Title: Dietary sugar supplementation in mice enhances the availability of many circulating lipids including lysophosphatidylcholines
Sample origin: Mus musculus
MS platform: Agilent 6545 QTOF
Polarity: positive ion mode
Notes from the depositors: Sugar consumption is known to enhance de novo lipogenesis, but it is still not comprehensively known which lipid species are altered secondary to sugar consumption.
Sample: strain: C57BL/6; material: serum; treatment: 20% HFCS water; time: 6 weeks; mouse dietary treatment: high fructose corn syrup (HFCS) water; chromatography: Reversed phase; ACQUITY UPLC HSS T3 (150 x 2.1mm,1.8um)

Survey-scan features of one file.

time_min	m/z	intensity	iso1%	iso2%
13.21	240.2	1.0e3	-	-
13.21	212.2	9.4e2	-	-
13.22	254.2	1.1e3	-	-
13.22	226.2	1.0e3	-	-
13.22	268.3	9.6e2	-	-
13.22	198.2	9.4e2	-	-
13.22	303.3	9.2e2	-	-
13.22	382.4	9.2e2	34	-
13.22	296.3	6.3e2	-	-
13.23	156.1	8.6e2	-	-
13.23	304.3	4.9e2	-	-
13.23	699.7	4.2e2	-	-
13.23	716.4	3.8e2	-	-
13.23	170.2	1.0e3	-	-
13.23	376.3	9.4e2	33	-
13.25	464.4	8.4e2	-	-
13.26	534.5	3.6e2	-	-
13.26	616.5	3.6e2	-	-
13.27	647.4	4.4e2	-	-
13.28	469.4	7.4e2	-	-
13.28	484.4	3.7e2	-	-
13.28	572.4	3.9e2	-	-
13.28	663.4	3.7e2	-	-
13.29	625.4	1.2e3	43	-
13.31	726.5	8.2e2	55	-
13.32	669.4	6.9e2	-	-
13.34	683.5	3.7e2	-	-
13.37	318.3	2.5e3	29	-
13.40	752.6	5.1e2	-	-
13.41	434.8	3.6e2	-	-
13.42	507.4	1.1e3	-	-
13.43	442.3	8.6e2	-	-
13.45	506.4	2.5e3	-	-
13.46	420.3	6.9e2	-	-
13.47	520.4	8.8e2	-	-
13.49	456.8	3.8e2	-	-
13.51	682.8	4.8e2	-	-
13.52	425.4	4.6e2	-	-
13.52	420.4	4.1e2	-	-
13.55	616.5	3.9e2	-	-
13.56	716.4	3.7e2	-	-
13.57	419.3	2.4e3	-	-
13.57	457.3	4.7e2	-	-
13.57	528.4	4.3e2	-	-
13.65	547.5	3.5e2	-	-
13.66	304.3	2.0e3	31	-
13.66	224.9	3.7e2	-	-
13.67	236.9	3.7e2	-	-
13.68	751.6	7.9e2	53	-
13.71	1394.8	1.5e3	73	-
13.72	1372.8	1.2e3	83	-
13.72	719.9	5.1e2	-	-
13.72	510.5	4.6e2	-	-
13.74	374.9	3.9e2	-	-
13.75	579.5	1.2e3	35	-
13.75	423.3	6.2e2	-	-
13.75	708.6	4.0e2	-	-
13.79	326.3	5.6e2	-	-
13.86	462.8	1.0e3	-	-
13.86	445.4	5.3e2	-	-
13.86	682.8	4.4e2	-	-
13.87	352.4	1.2e3	28	-
13.88	760.5	4.4e2	-	-
13.93	804.5	4.6e2	-	-
13.95	482.5	4.7e2	-	-
13.98	224.9	3.7e2	-	-
13.99	264.9	1.2e3	-	-
14.00	484.4	3.8e2	-	-
14.00	660.5	3.5e2	-	-
14.01	304.3	1.6e3	-	-
14.01	704.5	3.8e2	-	-
14.01	456.8	3.6e2	-	-
14.03	305.3	5.6e2	-	-
14.04	682.8	3.7e2	-	-
14.05	572.4	4.7e2	-	-
14.09	366.4	4.4e2	-	-
14.12	284.3	3.6e2	-	-
14.13	616.5	4.0e2	-	-
14.15	675.5	4.7e2	-	-
14.15	441.3	3.8e2	-	-
14.15	419.3	3.8e2	-	-
14.16	892.5	3.7e2	-	-
14.17	506.4	4.2e2	-	-
14.17	848.5	3.9e2	-	-
14.17	682.8	3.5e2	-	-
14.19	828.6	2.7e3	57	20
14.19	219.2	2.3e3	20	-
14.19	344.3	1.1e3	-	-
14.20	842.6	8.1e2	72	-
14.20	784.5	4.2e2	-	-
14.22	224.9	4.5e2	-	-
14.25	704.5	3.5e2	-	-
14.26	878.6	5.1e2	78	-
14.27	412.4	6.2e2	-	-
14.27	286.9	4.6e2	-	-
14.31	660.5	4.6e2	-	-
14.32	778.5	7.8e2	-	-
14.34	779.5	4.3e2	-	-
14.34	332.3	4.1e2	-	-
14.38	716.4	3.5e2	-	-
14.41	740.5	4.5e2	-	-
14.43	330.3	4.9e2	-	-
14.43	528.4	3.8e2	-	-
14.43	284.3	3.6e2	-	-
14.44	723.5	7.4e2	44	-
14.44	572.9	4.3e2	-	-
14.51	425.3	4.7e2	-	-
14.53	682.8	4.0e2	-	-
14.56	751.6	1.2e3	48	-
14.59	824.6	3.7e2	-	-
14.59	826.5	9.4e2	56	-
14.63	332.3	7.5e2	-	-
14.63	682.8	3.6e2	-	-
14.64	854.6	1.7e3	55	22
14.64	776.2	6.7e2	-	-
14.64	616.8	3.7e2	-	-
14.65	777.2	5.9e2	71	-
14.67	803.2	5.2e2	-	-
14.68	805.6	1.8e3	-	-
14.69	554.4	7.0e2	-	-
14.71	542.4	4.3e2	-	-
14.72	519.4	1.1e3	42	-
14.72	284.3	3.9e2	-	-
14.73	541.4	1.0e3	-	-
14.73	754.5	4.8e2	-	-
14.73	191.1	4.6e2	-	-
14.73	716.4	3.8e2	-	-
14.74	606.5	1.5e3	41	-
14.74	501.4	6.0e2	-	-
14.74	638.8	3.5e2	-	-
14.75	620.5	5.4e2	-	-
14.76	876.6	1.7e3	-	-
14.76	859.5	1.1e3	50	-
14.77	599.5	1.7e3	48	-
14.77	903.5	6.6e2	-	-
14.78	881.5	1.8e3	52	17
14.78	319.3	5.5e2	-	-
14.78	877.6	7.4e2	-	-
14.79	621.6	1.0e3	46	-
14.80	318.3	2.2e3	-	-
14.80	701.7	1.1e3	57	-
14.80	660.5	3.7e2	-	-
14.81	638.4	1.9e3	43	-
14.82	362.3	1.7e3	31	-
14.82	652.5	1.2e3	39	-
14.82	727.7	5.9e2	50	-
14.82	572.4	3.7e2	-	-
14.83	731.7	6.4e2	-	-
14.83	551.3	4.6e2	-	-
14.83	286.9	4.9e2	-	-
14.84	388.4	1.9e3	37	-
14.84	731.7	7.0e2	73	-
14.85	349.3	4.9e2	-	-
14.85	594.8	3.5e2	-	-
14.88	760.5	4.6e2	-	-
14.93	575.5	6.6e2	-	-
14.93	857.5	3.7e2	-	-
14.94	830.6	2.4e3	47	21
14.94	781.6	1.8e3	-	-
14.94	469.4	1.6e3	35	-
14.94	730.5	1.0e3	-	-
14.94	852.6	6.4e2	47	-
14.94	660.5	4.0e2	-	-
14.95	697.5	9.4e2	64	-
14.95	902.6	8.9e2	48	-
14.95	907.5	8.1e2	-	-
14.95	711.5	5.8e2	57	-
14.95	885.6	4.9e2	-	-
14.95	848.5	4.1e2	-	-
14.96	536.5	2.4e3	31	-
14.96	625.5	8.2e2	40	-
14.96	435.4	7.8e2	-	-
14.96	754.6	6.7e2	-	-
14.96	457.3	4.3e2	-	-
14.97	670.5	2.7e3	44	12
14.97	689.6	1.4e3	46	-
14.97	653.4	7.4e2	41	-
14.97	805.6	6.6e2	-	-
14.97	908.5	4.7e2	-	-
14.98	528.4	4.1e2	-	-
14.99	675.4	5.0e2	-	-
15.00	691.4	4.7e2	-	-
15.03	305.3	4.4e2	-	-
15.04	224.9	3.6e2	-	-
15.06	304.3	1.4e3	-	-
15.09	469.4	5.1e2	-	-
15.09	449.4	3.5e2	-	-
15.10	534.5	8.1e2	31	-
15.11	469.3	7.7e2	-	-
15.11	792.6	6.2e2	-	-
15.12	318.3	1.4e3	-	-
15.16	1422.8	1.9e3	74	-
15.17	1400.8	1.7e3	63	-
15.17	734.4	7.5e2	-	-
15.17	733.9	8.2e2	-	-
15.20	778.5	1.2e3	49	-
15.26	1000.5	4.7e2	-	-
15.27	828.6	1.3e3	46	-
15.27	618.5	8.4e2	56	-
15.27	978.5	6.1e2	62	-
15.27	907.5	6.0e2	-	-
15.27	902.6	4.6e2	86	-
15.27	856.6	4.0e2	-	-
15.27	887.5	5.3e2	-	-
15.27	818.5	5.3e2	-	-
15.27	885.5	3.6e2	-	-
15.28	531.4	7.1e2	-	-
15.28	870.5	5.5e2	-	-
15.28	512.5	4.6e2	-	-
15.29	908.5	4.1e2	-	-
15.30	553.4	7.9e2	-	-
15.30	625.5	5.7e2	-	-
15.30	883.5	3.8e2	-	-
15.31	736.6	4.0e2	-	-
15.31	632.5	3.5e2	-	-
15.31	809.6	5.8e2	-	-
15.32	734.6	9.0e2	45	-
15.34	803.6	3.8e2	-	-
15.35	332.3	1.5e3	35	-
15.36	569.4	7.0e2	-	-
15.37	318.3	1.8e3	28	-
15.38	616.5	3.6e2	-	-
15.40	978.8	5.1e2	-	-
15.40	425.4	4.9e2	-	-
15.40	983.7	4.8e2	78	-
15.41	447.3	7.1e2	-	-
15.41	286.9	3.9e2	-	-
15.41	512.5	3.6e2	-	-
15.42	422.4	5.4e2	-	-
15.44	892.5	4.9e2	-	-
15.45	760.5	3.9e2	-	-
15.46	660.5	4.1e2	-	-
15.51	768.6	4.1e2	-	-
15.51	502.4	1.3e3	44	-
15.51	542.4	1.1e3	42	-
15.52	486.4	5.7e2	-	-
15.53	804.6	8.5e2	52	-
15.53	565.5	3.7e2	-	-
15.54	551.5	5.9e2	-	-
15.56	464.4	4.5e2	-	-
15.62	616.5	4.2e2	-	-
15.65	704.5	4.9e2	-	-
15.65	708.5	5.8e2	-	-
15.65	744.5	5.2e2	-	-
15.67	284.3	4.1e2	-	-
15.68	445.4	9.8e2	-	-
15.68	740.6	6.3e2	-	-
15.69	637.5	4.7e2	-	-
15.69	572.4	4.5e2	-	-
15.69	616.5	3.8e2	-	-
15.70	430.4	4.4e2	-	-
15.71	901.5	6.6e2	-	-
15.71	810.5	6.3e2	-	-
15.71	945.5	4.5e2	-	-
15.72	778.5	9.4e2	51	-
15.72	923.5	4.0e2	-	-
15.73	744.6	7.8e2	54	-
15.73	346.3	7.4e2	-	-
15.73	741.5	5.8e2	-	-
15.73	766.5	4.0e2	-	-
15.74	864.6	1.0e3	55	-
15.74	793.5	7.9e2	69	-
15.74	1048.5	5.1e2	76	-
15.75	1026.5	1.3e3	-	-
15.75	777.1	9.6e2	50	-
15.75	939.0	3.7e2	-	-
15.75	777.6	8.2e2	-	-
15.75	1179.8	5.2e2	-	-
15.75	1531.1	4.5e2	113	-
15.75	601.5	4.5e2	-	-
15.75	847.5	4.0e2	-	-
15.75	892.5	4.0e2	-	-
15.76	1180.3	9.9e2	-	-
15.76	1180.8	6.2e2	-	-
15.76	928.0	4.8e2	-	-
15.76	354.4	4.0e2	-	-
15.77	1509.1	8.2e2	96	-
15.77	850.6	6.8e2	-	-
15.77	1583.1	4.2e2	68	-
15.77	933.5	4.1e2	-	-
15.77	965.5	3.7e2	-	-
15.78	1005.5	1.3e3	-	-
15.78	826.0	4.8e2	-	-
15.79	184.1	1.5e3	-	-
15.79	928.6	1.2e3	51	-
15.79	1221.3	4.9e2	-	-
15.79	333.3	4.3e2	-	-
15.80	1231.3	2.7e3	-	-
15.80	817.6	1.3e3	62	-
15.80	651.5	7.2e2	50	-
15.80	911.6	5.1e2	71	-
15.80	851.6	3.5e2	-	-
15.80	783.6	1.8e3	-	-
15.80	1634.6	1.8e3	68	-
15.80	776.6	9.0e2	-	-
15.80	1331.3	5.3e2	-	-
15.80	1319.8	4.9e2	-	-
15.81	1623.6	9.1e2	65	-
15.81	1220.8	6.6e2	54	-
15.81	1330.8	5.4e2	60	-
15.81	1320.3	5.3e2	-	-
15.81	1623.1	4.5e2	-	-
15.82	1624.1	9.7e2	51	-
15.82	1233.8	4.4e2	-	-
15.82	1220.3	4.3e2	-	-
15.82	1006.5	4.3e2	-	-
15.83	1265.8	6.5e2	-	-
15.83	1636.6	4.8e2	-	-
15.84	1265.3	4.4e2	120	-
15.85	1232.8	1.8e3	-	-
15.85	818.1	1.3e3	24	-
15.85	1330.3	4.5e2	-	-
15.85	825.5	4.3e2	-	-
15.85	1260.8	3.7e2	-	-
15.85	1004.5	2.5e3	-	-
15.85	332.3	1.9e3	-	-
15.85	318.3	6.9e2	-	-
15.85	1273.8	3.6e2	123	-
15.86	1274.3	4.7e2	-	-
15.86	1341.8	4.3e2	-	-
15.86	1261.3	3.7e2	71	-
15.87	706.5	1.1e3	46	-
15.87	938.5	4.5e2	-	-
15.87	927.5	4.4e2	-	-
15.87	892.5	3.5e2	-	-
15.88	770.6	6.7e2	47	-
15.88	1638.1	5.3e2	-	-
15.88	939.0	4.7e2	-	-
15.89	465.4	9.6e2	-	-
15.89	764.6	3.5e2	-	-
15.90	845.5	2.3e3	47	-
15.90	964.5	6.5e2	-	-
15.90	566.5	5.7e2	-	-
15.90	1244.3	3.7e2	112	-
15.90	913.5	2.4e3	49	17
15.90	886.5	1.2e3	-	-
15.90	552.5	1.2e3	41	-
15.90	1027.5	6.8e2	-	-
15.90	1048.5	6.4e2	58	-
15.91	888.5	5.1e2	-	-
15.91	528.4	4.3e2	-	-
15.92	1662.1	3.8e2	-	-
15.93	864.6	8.6e2	-	-
15.93	716.6	7.3e2	-	-
15.93	1639.2	6.1e2	48	-
15.94	842.1	1.5e3	25	-
15.94	577.5	5.1e2	-	-
15.95	1244.8	4.9e2	-	-
15.95	841.6	1.2e3	74	-
15.95	805.6	6.2e2	-	-
15.95	717.6	5.1e2	-	-
15.95	1660.1	4.6e2	122	-
15.95	941.5	4.2e2	-	-
15.96	738.6	2.0e3	49	-
15.96	923.6	9.8e2	-	-
15.96	850.3	5.2e2	71	-
15.96	698.6	3.9e2	-	-
15.96	852.7	3.8e2	-	-
15.96	572.4	3.8e2	-	-
15.96	199.0	3.7e2	-	-
15.96	990.5	3.7e2	-	-
15.97	855.1	8.6e2	-	-
15.97	891.6	5.2e2	-	-
15.97	484.4	4.5e2	-	-
15.98	870.5	2.2e3	65	-
15.98	939.5	1.2e3	75	-
15.98	1030.5	9.9e2	56	-
15.98	1052.5	5.8e2	71	-
15.98	1074.5	4.5e2	60	-
15.99	242.9	5.7e2	-	-
15.99	922.6	2.1e3	-	-
15.99	912.5	6.9e2	-	-
16.00	872.5	5.6e2	-	-
16.00	864.6	4.5e2	-	-
16.01	660.5	3.6e2	-	-
16.02	751.6	8.0e2	57	-
16.02	284.3	3.5e2	-	-
16.03	528.4	3.7e2	-	-
16.04	220.9	5.6e2	-	-
16.04	754.5	2.2e3	48	-
16.04	616.5	4.0e2	-	-
16.06	864.6	4.3e2	-	-
16.06	1107.5	3.6e2	-	-
16.08	931.5	1.7e3	46	-
16.08	704.6	5.3e2	-	-
16.08	1085.5	5.3e2	-	-
16.09	429.4	1.6e3	-	-
16.09	770.6	8.5e2	52	-
16.09	703.6	1.5e3	37	-
16.09	925.5	1.0e3	54	-
16.09	283.3	8.6e2	-	-
16.09	792.6	7.0e2	-	-
16.10	572.4	3.9e2	-	-
16.11	988.7	2.0e3	56	-
16.11	430.4	5.4e2	-	-
16.11	805.6	3.5e2	-	-
16.12	332.3	9.5e2	-	-
16.12	360.4	4.0e2	-	-
16.13	858.6	7.8e2	57	-
16.13	767.6	5.3e2	-	-
